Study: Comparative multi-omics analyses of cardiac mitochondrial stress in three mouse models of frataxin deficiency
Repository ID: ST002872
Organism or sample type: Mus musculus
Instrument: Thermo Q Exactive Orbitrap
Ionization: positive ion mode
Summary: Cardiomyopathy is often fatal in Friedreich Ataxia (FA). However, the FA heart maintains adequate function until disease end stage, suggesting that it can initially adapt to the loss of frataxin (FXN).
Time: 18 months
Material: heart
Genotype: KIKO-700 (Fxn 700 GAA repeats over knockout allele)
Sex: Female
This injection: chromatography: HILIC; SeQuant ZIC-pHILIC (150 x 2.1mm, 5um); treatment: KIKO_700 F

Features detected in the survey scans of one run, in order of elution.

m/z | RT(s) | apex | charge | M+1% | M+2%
85.028 | 314 | 1.0e5 | - | - | -
235.162 | 314 | 7.6e4 | - | - | -
203.223 | 314 | 2.9e4 | - | - | -
304.212 | 315 | 1.3e5 | - | - | -
454.023 | 315 | 6.0e4 | - | - | -
84.064 | 317 | 4.0e5 | - | - | -
232.139 | 317 | 1.7e5 | - | - | -
232.135 | 317 | 9.0e4 | - | - | -
71.049 | 317 | 5.9e4 | - | - | -
144.102 | 318 | 8.6e4 | - | - | -
408.102 | 318 | 7.5e4 | - | - | -
186.995 | 318 | 7.3e4 | - | - | -
207.078 | 318 | 6.6e4 | - | - | -
164.056 | 318 | 3.8e4 | - | - | -
410.073 | 319 | 2.8e5 | - | - | -
352.091 | 319 | 1.4e5 | - | - | -
73.028 | 319 | 1.3e5 | - | - | -
367.076 | 319 | 8.1e4 | - | - | -
154.050 | 319 | 4.0e4 | - | - | -
142.948 | 319 | 2.7e4 | - | - | -
268.132 | 320 | 3.5e5 | - | - | -
309.131 | 320 | 2.5e5 | - | - | -
211.997 | 320 | 4.7e4 | - | - | -
161.065 | 320 | 3.0e4 | - | - | -
186.074 | 321 | 3.7e5 | - | - | -
609.124 | 321 | 3.2e5 | - | - | -
557.168 | 321 | 3.0e5 | 1 | 42 | -
119.035 | 321 | 2.5e5 | - | - | -
617.191 | 321 | 1.9e5 | 1 | 46 | -
136.056 | 321 | 1.8e5 | - | - | -
661.199 | 321 | 4.1e4 | - | - | -
636.143 | 323 | 2.2e5 | - | - | -
351.097 | 323 | 2.1e5 | - | - | -
71.012 | 323 | 1.2e5 | - | - | -
574.151 | 323 | 4.0e4 | - | - | -
366.072 | 324 | 2.6e5 | - | - | -
178.072 | 324 | 1.2e5 | - | - | -
275.103 | 324 | 8.8e4 | - | - | -
251.185 | 324 | 8.2e4 | - | - | -
133.049 | 324 | 8.1e4 | - | - | -
